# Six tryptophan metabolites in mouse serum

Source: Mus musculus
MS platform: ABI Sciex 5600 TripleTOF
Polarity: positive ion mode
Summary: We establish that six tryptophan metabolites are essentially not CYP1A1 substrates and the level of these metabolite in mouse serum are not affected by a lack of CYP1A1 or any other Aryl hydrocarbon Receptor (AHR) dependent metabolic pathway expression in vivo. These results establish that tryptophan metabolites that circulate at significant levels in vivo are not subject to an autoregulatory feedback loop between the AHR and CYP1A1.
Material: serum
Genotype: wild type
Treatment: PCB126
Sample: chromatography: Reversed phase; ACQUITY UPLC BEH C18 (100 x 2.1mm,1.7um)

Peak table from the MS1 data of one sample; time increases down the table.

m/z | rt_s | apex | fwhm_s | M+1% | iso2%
90.5064 | 1114 | 3.2e2 | 33 | - | -
116.0707 | 1114 | 2.7e2 | 31 | - | -
412.2908 | 1114 | 2.7e2 | 12 | - | -
678.4727 | 1117 | 9.1e2 | 31 | - | -
60.0441 | 1117 | 6.6e2 | 271 | - | -
435.2632 | 1117 | 4.5e2 | 10 | - | -
381.3532 | 1119 | 1.4e3 | 55 | - | -
383.3315 | 1119 | 7.4e2 | 17 | - | -
108.0804 | 1119 | 6.0e2 | 169 | - | -
99.9686 | 1119 | 2.8e2 | 14 | - | -
510.3583 | 1121 | 1.7e3 | 10 | - | -
304.6658 | 1121 | 1.2e3 | 12 | - | -
325.1782 | 1121 | 8.3e2 | 10 | - | -
335.1297 | 1121 | 7.3e2 | 19 | - | -
384.3384 | 1121 | 7.2e2 | 21 | - | -
304.1749 | 1121 | 5.6e2 | 19 | - | -
884.5243 | 1121 | 5.4e2 | 19 | - | -
485.3604 | 1121 | 5.4e2 | 55 | - | -
542.3925 | 1121 | 5.4e2 | 43 | - | -
784.4921 | 1121 | 5.3e2 | 21 | - | -
399.3136 | 1121 | 5.2e2 | 26 | - | -
308.2055 | 1121 | 5.1e2 | 12 | - | -
104.1067 | 1121 | 4.8e2 | 12 | - | -
542.3257 | 1121 | 4.1e2 | 24 | - | -
337.2311 | 1121 | 4.0e2 | 19 | - | -
297.2800 | 1121 | 3.8e2 | 17 | - | -
392.2899 | 1121 | 3.7e2 | 21 | - | -
427.3110 | 1121 | 2.9e2 | 24 | - | -
295.6796 | 1124 | 1.8e3 | 12 | - | -
434.7647 | 1124 | 7.8e2 | 55 | - | -
763.5149 | 1124 | 6.3e2 | 64 | - | -
313.1617 | 1124 | 6.0e2 | 69 | - | -
834.5856 | 1124 | 6.0e2 | 19 | - | -
441.2978 | 1124 | 5.2e2 | 31 | - | -
423.2598 | 1124 | 4.9e2 | 26 | - | -
916.5975 | 1124 | 4.7e2 | 17 | - | -
339.3275 | 1124 | 4.2e2 | 48 | - | -
409.3726 | 1124 | 3.8e2 | 21 | - | -
612.5068 | 1124 | 3.3e2 | 10 | - | -
223.9887 | 1124 | 3.1e2 | 57 | - | -
501.3787 | 1126 | 1.3e3 | 36 | - | -
497.4262 | 1126 | 9.6e2 | 10 | - | -
502.3314 | 1126 | 8.8e2 | 24 | - | -
794.5341 | 1126 | 8.1e2 | 24 | - | -
563.4477 | 1126 | 5.5e2 | 24 | - | -
431.2660 | 1126 | 5.2e2 | 29 | - | -
836.5421 | 1126 | 4.8e2 | 10 | - | -
274.2748 | 1126 | 4.7e2 | 33 | - | -
388.2572 | 1126 | 4.7e2 | 19 | - | -
518.3244 | 1126 | 4.5e2 | 31 | - | -
894.5433 | 1126 | 4.3e2 | 12 | - | -
443.7536 | 1126 | 4.3e2 | 19 | - | -
368.1872 | 1126 | 2.9e2 | 24 | - | -
591.3688 | 1126 | 2.9e2 | 10 | - | -
78.9987 | 1126 | 2.6e2 | 29 | - | -
838.5664 | 1129 | 5.6e2 | 19 | 84 | -
512.3463 | 1129 | 4.4e2 | 31 | - | -
553.3597 | 1129 | 4.2e2 | 29 | - | -
140.0679 | 1129 | 3.3e2 | 45 | - | -
816.5782 | 1131 | 1.2e3 | 31 | - | -
880.5596 | 1131 | 9.0e2 | 14 | - | -
882.5856 | 1131 | 6.9e2 | 12 | 82 | -
805.6210 | 1131 | 5.4e2 | 33 | - | -
442.3412 | 1131 | 5.0e2 | 26 | - | -
438.3803 | 1131 | 4.5e2 | 24 | - | -
480.2813 | 1131 | 4.4e2 | 29 | - | -
798.5282 | 1131 | 4.2e2 | 19 | - | -
862.5539 | 1131 | 2.7e2 | 17 | - | -
100.9564 | 1131 | 2.6e2 | 12 | - | -
608.4676 | 1133 | 1.4e3 | 26 | 56 | -
788.5410 | 1133 | 1.1e3 | 40 | - | -
828.5503 | 1133 | 1.0e3 | 24 | - | -
845.5446 | 1133 | 7.3e2 | 17 | - | -
539.2777 | 1133 | 4.5e2 | 33 | - | -
898.5895 | 1133 | 4.4e2 | 17 | - | -
896.5600 | 1136 | 6.2e2 | 10 | - | -
823.5645 | 1138 | 1.5e3 | 31 | 54 | -
504.3259 | 1140 | 1.7e3 | 24 | 42 | -
729.5933 | 1140 | 1.2e3 | 26 | 45 | -
784.5882 | 1140 | 7.2e2 | 31 | - | -
850.5812 | 1140 | 6.9e2 | 19 | - | -
817.5796 | 1140 | 6.6e2 | 24 | - | -
855.5745 | 1140 | 6.3e2 | 19 | - | -
690.4718 | 1140 | 5.3e2 | 14 | - | -
319.2642 | 1140 | 4.5e2 | 21 | - | -
930.5766 | 1140 | 4.4e2 | 14 | - | -
454.3021 | 1140 | 4.0e2 | 29 | - | -
741.5878 | 1140 | 3.2e2 | 17 | - | -
385.2615 | 1143 | 2.1e3 | 12 | - | -
283.2633 | 1143 | 1.5e3 | 14 | - | -
374.3261 | 1143 | 1.4e3 | 12 | - | -
247.2431 | 1143 | 1.2e3 | 12 | - | -
782.5656 | 1143 | 1.1e3 | 31 | - | -
764.5627 | 1143 | 1.0e3 | 19 | 65 | -
789.5517 | 1143 | 9.7e2 | 40 | - | -
842.6027 | 1143 | 6.8e2 | 17 | - | -
834.5980 | 1143 | 6.1e2 | 17 | - | -
414.7607 | 1143 | 4.3e2 | 14 | - | -
329.1593 | 1143 | 3.7e2 | 40 | - | -
425.2764 | 1145 | 1.8e3 | 12 | 37 | 29
410.2134 | 1145 | 1.3e3 | 14 | - | -
798.5640 | 1145 | 1.1e3 | 17 | 81 | -
808.5796 | 1145 | 1.1e3 | 14 | - | -
882.5953 | 1145 | 1.1e3 | 19 | - | -
583.3281 | 1145 | 9.9e2 | 38 | 46 | -
532.3579 | 1145 | 9.4e2 | 36 | - | -
493.2509 | 1145 | 9.0e2 | 14 | - | -
860.6112 | 1145 | 8.9e2 | 24 | 57 | -
411.2719 | 1145 | 8.4e2 | 14 | - | -
413.2216 | 1145 | 8.1e2 | 12 | - | -
475.2871 | 1145 | 7.7e2 | 26 | - | -
768.5592 | 1145 | 7.6e2 | 19 | 46 | -
446.3734 | 1145 | 7.4e2 | 36 | - | -
431.2274 | 1145 | 7.1e2 | 14 | - | -
797.5514 | 1145 | 6.9e2 | 21 | - | -
190.1381 | 1145 | 6.5e2 | 12 | - | -
526.2992 | 1145 | 6.4e2 | 10 | - | -
718.5905 | 1145 | 6.3e2 | 21 | - | -
337.2257 | 1145 | 6.0e2 | 26 | - | -
815.5637 | 1145 | 5.9e2 | 21 | - | -
541.3929 | 1145 | 5.8e2 | 48 | - | -
355.2843 | 1145 | 5.5e2 | 12 | - | -
467.3240 | 1145 | 5.4e2 | 102 | - | -
541.1764 | 1145 | 5.4e2 | 10 | - | -
893.5979 | 1145 | 5.2e2 | 26 | - | -
864.6182 | 1145 | 5.0e2 | 19 | 68 | -
412.2874 | 1145 | 4.6e2 | 14 | - | -
441.2971 | 1145 | 4.6e2 | 21 | - | -
564.4051 | 1145 | 4.4e2 | 14 | - | -
518.4948 | 1145 | 4.1e2 | 12 | - | -
892.5916 | 1145 | 3.9e2 | 21 | - | -
532.2688 | 1145 | 3.8e2 | 12 | - | -
386.3498 | 1145 | 3.4e2 | 24 | - | -
673.5303 | 1148 | 1.4e3 | 14 | 45 | -
623.3232 | 1148 | 1.4e3 | 17 | - | -
624.3232 | 1148 | 1.1e3 | 10 | - | -
301.1632 | 1148 | 1.0e3 | 38 | - | -
645.3018 | 1148 | 7.6e2 | 14 | - | -
335.1268 | 1148 | 7.4e2 | 57 | - | -
411.2201 | 1148 | 6.7e2 | 14 | - | -
818.5820 | 1148 | 6.7e2 | 19 | - | -
441.2104 | 1148 | 5.7e2 | 50 | - | -
513.1821 | 1148 | 5.6e2 | 12 | - | -
601.3366 | 1148 | 5.3e2 | 26 | - | -
528.3727 | 1148 | 4.9e2 | 21 | - | -
393.2973 | 1148 | 4.6e2 | 52 | - | -
785.5942 | 1148 | 3.6e2 | 17 | - | -
459.2584 | 1148 | 3.5e2 | 50 | - | -
195.1018 | 1148 | 3.4e2 | 21 | - | -
269.1366 | 1148 | 3.3e2 | 43 | - | -
305.1604 | 1148 | 3.2e2 | 17 | - | -
605.3922 | 1148 | 2.7e2 | 17 | - | -
211.0953 | 1148 | 2.5e2 | 48 | - | -
600.4034 | 1150 | 1.5e3 | 10 | 46 | -
605.3111 | 1150 | 1.1e3 | 19 | 44 | -
401.3433 | 1150 | 6.4e2 | 21 | - | -
526.3674 | 1150 | 3.7e2 | 24 | - | -
173.0786 | 1150 | 3.1e2 | 36 | - | -
408.3098 | 1152 | 1.1e3 | 14 | - | -
269.2481 | 1152 | 9.4e2 | 10 | - | -
251.2381 | 1152 | 5.5e2 | 10 | - | -
184.0588 | 1152 | 4.1e2 | 55 | - | -
313.9064 | 1152 | 3.4e2 | 24 | - | -
340.1742 | 1152 | 2.2e2 | 14 | - | -
547.3466 | 1157 | 3.3e2 | 50 | - | -
583.4090 | 1159 | 4.2e2 | 21 | - | -
445.2791 | 1159 | 3.0e2 | 29 | - | -
527.3086 | 1159 | 2.7e2 | 33 | - | -
410.2807 | 1159 | 2.3e2 | 26 | - | -
302.1672 | 1159 | 1.8e2 | 19 | - | -
130.1585 | 1159 | 1.6e2 | 19 | - | -
61.0392 | 1159 | 1.6e2 | 19 | - | -
61.0072 | 1162 | 1.4e2 | 14 | - | -
486.2819 | 1164 | 2.8e2 | 21 | - | -
113.9417 | 1164 | 1.1e2 | 14 | - | -
184.8845 | 1167 | 2.5e2 | 19 | - | -
135.9266 | 1167 | 2.4e2 | 24 | - | -
392.2912 | 1167 | 2.3e2 | 17 | - | -
563.3783 | 1167 | 2.0e2 | 24 | - | -
348.7837 | 1169 | 4.7e2 | 14 | - | -
129.9343 | 1169 | 3.8e2 | 29 | - | -
517.3031 | 1169 | 3.6e2 | 29 | - | -
533.3327 | 1169 | 3.4e2 | 36 | - | -
209.9339 | 1169 | 3.1e2 | 21 | - | -
591.3733 | 1169 | 2.8e2 | 17 | - | -
465.7870 | 1169 | 2.6e2 | 10 | - | -
163.0777 | 1169 | 2.0e2 | 14 | - | -
290.8605 | 1169 | 1.7e2 | 14 | - | -
213.8889 | 1171 | 1.0e3 | 21 | 24 | -
370.8363 | 1171 | 5.7e2 | 21 | - | -
270.8874 | 1171 | 4.6e2 | 26 | - | -
212.8811 | 1171 | 4.1e2 | 21 | - | -
282.9120 | 1171 | 3.5e2 | 12 | - | -
313.8147 | 1171 | 3.0e2 | 17 | - | -
331.8180 | 1171 | 2.7e2 | 10 | - | -
346.7894 | 1171 | 2.6e2 | 12 | - | -
132.9306 | 1171 | 2.5e2 | 31 | - | -
349.7890 | 1171 | 2.4e2 | 10 | - | -
465.7159 | 1171 | 2.4e2 | 26 | - | -
165.9831 | 1171 | 2.0e2 | 17 | - | -
